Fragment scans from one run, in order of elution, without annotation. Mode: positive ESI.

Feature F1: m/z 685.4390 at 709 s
685.4365/100 431.3079/4

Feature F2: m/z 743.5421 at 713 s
741.5836/6 740.5865/29 687.5616/17 677.5704/8 676.5593/50 675.5529/100 674.5341/6 673.5381/12 537.4848/5 419.3208/6 397.3343/6

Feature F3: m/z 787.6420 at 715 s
787.6424/100 785.6332/17 615.4985/5 531.4032/7 322.2425/6 321.2398/8 184.0693/11

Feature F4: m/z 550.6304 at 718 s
550.6289/100 298.3468/4

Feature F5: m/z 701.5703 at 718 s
701.5688/100 699.5565/28 585.4809/6 564.5082/6 563.5104/6 420.3167/7 397.3289/10

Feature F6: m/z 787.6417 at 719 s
787.6452/100 785.6300/9 784.6125/3 648.5633/5 615.4995/3 559.4252/4 532.3993/3 531.4020/5 503.3716/3 467.4102/5 322.2450/4 321.2392/25 293.2049/3 184.0752/9

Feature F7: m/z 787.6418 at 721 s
787.6454/100 785.6273/9 649.5691/2 648.5538/4 616.4943/3 615.4957/3 587.4651/3 559.4331/3 532.4117/2 531.4006/6 467.4102/3 322.2467/3 321.2395/12 293.2087/2

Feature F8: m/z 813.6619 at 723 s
813.6588/100 811.6479/23 677.5607/5 676.5574/29 675.5562/50 647.5645/6 642.5205/5 531.4032/10 322.2497/5 321.2404/11

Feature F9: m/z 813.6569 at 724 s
813.6611/100 811.6441/21 677.5568/5 676.5559/27 675.5550/44 641.5176/6 531.4055/7 321.2424/18

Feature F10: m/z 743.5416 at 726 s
677.5643/14 676.5591/47 675.5522/100 397.3307/4

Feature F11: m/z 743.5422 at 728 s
677.5612/11 676.5574/48 675.5535/100 565.5191/6 419.3095/5

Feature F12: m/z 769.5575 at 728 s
766.6110/5 703.5741/12 702.5719/56 701.5686/100 419.3188/5

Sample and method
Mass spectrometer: maXis
Study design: Metabolite profiling of commercial and homemade yogurts, milk with yogurt culture, and organic milk from a food metabolomics class project. Samples differ by product type and brand, with a few runs of solvent blanks and standards.
Sample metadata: method: C18 reverse phase, positive ESI, maXis Impact; run type: blank
Project: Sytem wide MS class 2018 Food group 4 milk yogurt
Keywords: yogurt, milk, food, GFOP
Accession: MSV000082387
